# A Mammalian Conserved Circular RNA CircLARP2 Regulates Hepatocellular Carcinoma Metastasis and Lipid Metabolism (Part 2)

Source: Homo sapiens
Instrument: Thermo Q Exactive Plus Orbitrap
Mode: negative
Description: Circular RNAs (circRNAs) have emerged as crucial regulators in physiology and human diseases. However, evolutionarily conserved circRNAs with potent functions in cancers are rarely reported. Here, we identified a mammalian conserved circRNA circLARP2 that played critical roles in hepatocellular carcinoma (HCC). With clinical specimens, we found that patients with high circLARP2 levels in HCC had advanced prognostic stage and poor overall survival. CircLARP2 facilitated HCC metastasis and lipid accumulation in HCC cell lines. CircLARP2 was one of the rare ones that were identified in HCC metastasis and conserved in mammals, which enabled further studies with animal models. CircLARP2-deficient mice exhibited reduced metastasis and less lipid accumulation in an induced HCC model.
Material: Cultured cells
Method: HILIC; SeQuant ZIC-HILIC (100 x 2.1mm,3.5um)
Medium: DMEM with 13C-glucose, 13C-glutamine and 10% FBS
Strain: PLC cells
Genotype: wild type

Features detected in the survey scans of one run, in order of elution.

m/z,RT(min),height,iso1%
570.837,12.11,2.0e5,-
116.921,12.11,8.8e5,-
116.921,12.13,7.9e5,-
139.007,12.14,2.0e5,-
323.909,12.14,1.6e5,-
102.932,12.15,9.5e5,-
132.868,12.15,6.7e5,-
628.890,12.15,2.7e5,-
432.865,12.15,1.8e5,-
228.903,12.15,1.8e5,-
502.850,12.15,1.6e5,-
590.902,12.21,3.7e5,-
673.875,12.21,3.1e5,23
787.846,12.22,2.1e5,-
438.943,12.22,2.0e5,-
726.877,12.22,1.8e5,-
962.828,12.22,1.8e5,-
298.887,12.23,2.3e5,-
102.932,12.25,1.0e6,-
758.867,12.25,2.7e5,-
453.926,12.25,1.0e6,36
116.921,12.25,9.3e5,-
131.944,12.25,7.3e5,-
113.989,12.25,6.6e5,-
265.950,12.25,6.1e5,-
401.925,12.25,5.6e5,9
263.012,12.25,2.9e5,-
110.976,12.25,2.8e5,-
331.000,12.25,2.1e5,-
852.817,12.25,2.1e5,-
579.872,12.25,1.8e5,-
580.866,12.25,5.9e5,12
104.954,12.25,5.7e5,-
657.889,12.25,5.5e5,-
648.854,12.25,4.7e5,-
996.823,12.25,4.4e5,-
522.914,12.25,3.6e5,-
986.794,12.25,2.4e5,33
234.981,12.25,2.4e5,-
741.863,12.25,2.3e5,-
894.842,12.25,1.9e5,-
920.805,12.25,1.6e5,-
918.807,12.26,4.0e5,-
704.815,12.26,2.1e5,-
855.833,12.27,1.8e5,-
132.868,12.27,4.6e5,-
492.915,12.31,6.1e5,-
250.964,12.31,3.9e5,-
794.865,12.31,1.7e5,-
302.968,12.32,2.2e5,-
714.844,12.32,1.0e6,-
308.916,12.32,1.0e6,-
928.835,12.32,9.1e5,-
385.939,12.32,8.8e5,-
240.929,12.32,8.7e5,-
782.831,12.32,8.2e5,-
116.921,12.32,7.4e5,-
132.868,12.32,6.6e5,-
512.878,12.32,6.3e5,-
288.953,12.32,6.2e5,-
424.928,12.32,6.2e5,-
850.819,12.32,5.9e5,24
356.940,12.32,5.5e5,-
469.913,12.32,5.4e5,-
537.900,12.32,5.0e5,-
121.029,12.32,4.2e5,-
716.841,12.32,3.8e5,-
784.829,12.32,2.9e5,-
568.840,12.32,2.8e5,-
500.853,12.32,2.4e5,-
821.840,12.32,2.3e5,-
636.828,12.33,2.9e5,-
826.854,12.33,2.7e5,-
753.852,12.33,1.8e5,-
170.944,12.34,6.1e5,-
376.903,12.34,6.0e5,-
118.030,12.35,4.6e5,-
102.932,12.41,6.8e5,-
132.868,12.43,6.5e5,-
131.944,12.43,5.5e5,-
220.965,12.43,3.3e5,-
129.976,12.46,8.5e5,-
745.503,12.58,2.5e5,34
881.519,12.58,1.7e5,-
894.571,12.70,3.2e5,-
893.568,12.70,2.8e5,-
892.564,12.70,2.7e5,-
952.524,12.70,2.0e5,-
898.585,12.70,6.2e5,68
896.578,12.70,5.2e5,83
895.575,12.70,3.8e5,-
955.535,12.70,3.6e5,64
902.599,12.70,2.9e5,-
869.559,12.78,6.6e5,-
925.507,12.78,2.1e5,62
872.569,12.78,1.1e6,-
953.529,12.78,1.7e5,-
870.562,12.78,9.5e5,75
874.576,12.78,7.2e5,38
954.532,12.78,6.9e5,-
867.552,12.78,4.8e5,-
951.522,12.78,3.6e5,-
928.517,12.78,2.3e5,-
940.557,12.78,1.7e5,-
868.555,12.80,6.3e5,-
110.976,12.80,2.7e5,-
873.572,12.81,4.9e5,-
866.548,12.81,3.3e5,-
121.029,12.81,3.2e5,-
148.061,12.85,4.9e5,-
117.919,12.86,2.2e5,-
131.944,12.92,4.6e5,-
118.030,12.94,3.4e5,-
724.873,12.94,1.9e5,15
656.885,12.94,3.4e5,-
110.976,12.94,2.6e5,-
838.538,13.06,1.7e5,-
148.061,13.07,5.4e5,-
836.532,13.07,3.7e5,-
118.030,13.07,3.1e5,-
848.570,13.07,2.4e5,-
833.520,13.07,2.3e5,62
850.577,13.07,1.9e5,-
862.545,13.14,6.0e5,-
779.554,13.14,4.3e5,-
776.544,13.14,3.6e5,48
121.029,13.14,3.4e5,-
118.030,13.14,2.9e5,-
775.540,13.14,2.9e5,-
844.557,13.14,1.7e5,-
875.548,13.14,1.7e5,-
846.563,13.14,2.5e5,-
839.556,13.14,2.3e5,-
789.587,13.14,2.1e5,-
787.581,13.14,1.9e5,-
837.540,13.15,2.3e5,-
876.552,13.21,1.7e5,57
773.534,13.21,6.3e5,53
810.530,13.21,4.3e5,62
874.544,13.21,4.0e5,-
871.534,13.21,3.1e5,-
781.561,13.21,2.5e5,47
780.557,13.21,2.4e5,-
117.919,13.21,1.8e5,-
813.541,13.21,1.7e5,64
859.534,13.25,4.6e5,-
118.030,13.25,3.6e5,-
786.530,13.38,2.1e5,49
820.550,13.39,5.9e5,47
760.513,13.39,1.6e5,38
110.976,13.39,3.0e5,-
123.902,13.39,2.9e5,-
823.560,13.39,2.8e5,43
158.986,13.44,2.6e5,-
797.544,13.44,3.7e5,-
809.584,13.44,1.9e5,29
229.020,13.45,2.1e5,-
148.061,13.46,6.3e5,-
255.233,13.46,5.6e5,-
391.288,13.46,5.1e5,26
130.955,13.46,1.6e5,-
116.921,13.46,9.0e5,-
283.264,13.46,6.7e5,-
118.030,13.46,3.6e5,-
798.546,13.46,1.6e5,48
148.061,13.49,5.9e5,-
121.029,13.51,3.7e5,-
916.583,13.52,1.8e5,-
110.976,13.53,3.4e5,-
200.940,13.53,1.8e5,-
173.909,13.59,1.0e6,-
170.910,13.59,9.1e5,-
156.981,13.59,2.9e5,-
208.899,13.59,2.7e5,-
198.941,13.59,2.4e5,-
960.561,13.59,1.8e5,-
203.941,13.59,2.2e5,-
206.942,13.59,2.1e5,-
908.627,13.59,2.0e5,-
284.267,13.59,1.7e5,-
172.908,13.60,6.7e5,-
202.939,13.60,3.4e5,-
191.883,13.60,1.7e5,-
918.573,13.60,1.7e5,35
192.882,13.60,1.6e5,-
956.547,13.60,1.1e6,-
174.908,13.60,1.1e6,-
164.895,13.60,9.8e5,-
158.893,13.60,9.3e5,-
161.894,13.60,9.0e5,-
906.620,13.60,8.9e5,36
179.038,13.60,8.3e5,-
239.096,13.60,7.7e5,-
131.944,13.60,7.5e5,8
265.148,13.60,7.4e5,9
159.975,13.60,6.5e5,11
175.909,13.60,5.9e5,-
178.911,13.60,5.7e5,-
249.041,13.60,4.2e5,-
204.940,13.60,3.9e5,-
972.601,13.60,3.9e5,-
110.976,13.60,3.7e5,-
117.919,13.60,3.4e5,-
123.902,13.60,3.3e5,-
798.945,13.60,3.2e5,27
139.007,13.60,3.1e5,-
866.932,13.60,2.9e5,25
201.941,13.60,2.7e5,-
309.174,13.60,2.7e5,24
141.019,13.60,2.5e5,-
194.883,13.60,2.4e5,-
213.044,13.60,2.3e5,-
325.184,13.60,2.2e5,-
132.942,13.60,2.0e5,-
882.620,13.60,1.9e5,-
211.028,13.60,1.9e5,-
293.179,13.60,1.8e5,-
113.926,13.60,1.7e5,-
117.928,13.62,2.9e5,-
873.590,13.63,4.3e5,-
959.557,13.63,3.9e5,-
861.550,13.63,9.7e5,-
876.600,13.63,8.3e5,65
968.588,13.63,8.0e5,82
863.557,13.63,7.7e5,-
965.577,13.63,7.3e5,86
750.528,13.63,6.6e5,-
762.568,13.63,6.2e5,-
957.551,13.63,6.1e5,-
875.597,13.63,5.9e5,-
763.572,13.63,5.8e5,-
747.518,13.63,5.6e5,-
874.593,13.63,5.3e5,-
880.614,13.63,4.8e5,40
534.943,13.63,4.6e5,-
852.591,13.63,4.1e5,-
848.578,13.63,3.7e5,-
872.586,13.63,3.7e5,-
779.554,13.63,3.7e5,-
758.555,13.63,3.2e5,-
466.956,13.63,3.1e5,-
752.535,13.63,3.1e5,-
846.570,13.63,3.1e5,-
871.583,13.63,3.0e5,-
847.574,13.63,2.9e5,-
835.534,13.63,2.9e5,72
398.968,13.63,2.7e5,-
962.567,13.63,2.6e5,-
869.577,13.63,2.6e5,-
961.564,13.63,2.3e5,-
674.513,13.63,1.9e5,-
840.558,13.63,1.7e5,-
744.519,13.63,1.6e5,-
838.561,13.64,6.2e5,-
330.981,13.64,1.9e5,-
776.544,13.65,7.7e5,44
129.975,13.65,6.3e5,-
963.571,13.65,4.9e5,97
850.584,13.65,4.9e5,55
761.565,13.65,4.8e5,-
670.918,13.65,4.0e5,-
751.531,13.65,3.5e5,-
767.585,13.65,3.4e5,67
738.906,13.65,3.2e5,17
849.581,13.65,2.9e5,-
755.544,13.65,2.8e5,77
934.920,13.65,2.5e5,-
730.958,13.65,2.3e5,-
749.525,13.65,2.3e5,-
870.579,13.65,2.1e5,-
469.913,13.65,1.9e5,-
105.046,13.65,1.8e5,-
129.019,13.65,1.8e5,-
781.562,13.65,1.7e5,52
197.963,13.65,1.7e5,-
958.554,13.65,6.6e5,-
113.989,13.65,5.3e5,-
773.533,13.65,5.1e5,54
764.575,13.65,5.1e5,-
753.538,13.65,4.7e5,-
760.562,13.65,4.7e5,-
602.931,13.65,4.5e5,12
759.558,13.65,3.3e5,-
198.931,13.65,2.7e5,-
748.521,13.65,2.5e5,-
806.893,13.65,2.4e5,-
932.548,13.65,2.3e5,-
780.557,13.65,1.9e5,-
874.880,13.65,1.8e5,-
333.938,13.66,2.8e5,-
724.872,13.66,8.7e5,-
792.860,13.66,5.5e5,15
765.578,13.66,5.3e5,62
860.848,13.66,2.7e5,20
754.541,13.66,2.3e5,-
769.592,13.66,2.0e5,70
334.906,13.66,1.8e5,-
934.554,13.66,1.7e5,37
181.976,13.67,2.3e5,-
265.950,13.67,2.2e5,-
522.914,13.67,1.7e5,-
401.925,13.67,1.7e5,-
249.964,13.67,7.5e5,-
374.906,13.68,4.7e5,-
126.031,13.68,2.2e5,-
657.889,13.68,2.1e5,-
113.981,13.68,1.9e5,-
240.929,13.68,2.6e5,-
646.856,13.68,2.3e5,-
521.913,13.69,4.5e5,-
250.964,13.69,2.9e5,-
454.927,13.69,2.1e5,-
839.563,13.70,3.4e5,-
808.834,13.70,2.4e5,-
170.944,13.70,2.2e5,-
332.922,13.70,7.0e5,-
442.894,13.70,4.6e5,-
362.948,13.70,2.1e5,-
386.939,13.70,2.1e5,-
818.516,13.70,2.1e5,34
104.954,13.70,1.9e5,-
590.902,13.70,1.7e5,-
109.052,13.71,1.0e6,-
171.947,13.71,4.3e5,-
740.847,13.71,4.0e5,-
330.885,13.71,2.0e5,-
203.973,13.71,1.8e5,-
245.983,13.71,1.1e6,-
604.871,13.71,9.0e5,8
468.896,13.71,9.0e5,-
306.919,13.71,9.0e5,7
400.909,13.71,6.7e5,8
672.859,13.71,5.5e5,14
453.926,13.71,4.6e5,-
510.881,13.71,4.4e5,-
578.869,13.71,3.5e5,-
201.994,13.71,3.4e5,-
134.047,13.71,2.7e5,17
339.948,13.71,2.4e5,-
536.884,13.72,1.0e6,10
238.931,13.72,8.3e5,-
102.957,13.72,4.8e5,-
264.934,13.72,4.0e5,-
668.841,13.74,3.8e5,-
180.923,13.74,2.7e5,-
634.890,13.74,2.3e5,-
736.829,13.74,2.0e5,-
182.921,13.74,1.7e5,-
600.853,13.74,5.4e5,-
498.916,13.74,4.9e5,-
566.903,13.74,3.5e5,21
602.848,13.74,2.7e5,-
176.843,13.74,1.7e5,-
532.866,13.74,8.3e5,-
430.928,13.74,7.8e5,16
227.966,13.74,7.4e5,22
578.859,13.74,5.3e5,19
386.862,13.74,3.9e5,-
680.796,13.74,3.6e5,-
534.861,13.74,3.6e5,-
318.875,13.74,2.9e5,-
388.858,13.74,2.6e5,-
332.896,13.74,2.5e5,-
476.921,13.74,2.4e5,-
400.883,13.74,2.3e5,-
216.937,13.74,2.0e5,-
714.834,13.74,2.0e5,-
351.904,13.74,1.9e5,-
648.843,13.74,1.8e5,-
320.871,13.74,1.8e5,-
480.852,13.74,1.8e5,-
144.999,13.75,1.1e6,13
228.963,13.75,9.8e5,-
510.871,13.75,8.3e5,26
173.030,13.75,7.7e5,13
612.809,13.75,5.0e5,-
408.934,13.75,4.4e5,-
196.922,13.75,4.2e5,-
614.804,13.75,3.9e5,-
412.865,13.75,3.3e5,-
214.911,13.75,3.1e5,-
646.846,13.75,3.0e5,-
682.792,13.75,2.1e5,-
344.877,13.75,2.0e5,-
446.876,13.75,1.6e5,-
155.979,13.75,5.0e5,-
190.888,13.75,2.9e5,-
175.968,13.75,2.3e5,-
694.748,13.75,2.3e5,-
282.898,13.75,2.3e5,-
250.887,13.75,1.8e5,-
148.939,13.76,1.0e6,-
476.834,13.76,1.0e6,16
544.822,13.76,9.4e5,14
143.923,13.76,9.4e5,-
374.896,13.76,7.8e5,15
150.934,13.76,4.3e5,-
182.900,13.76,3.4e5,-
148.949,13.76,3.3e5,-
408.847,13.76,3.2e5,-
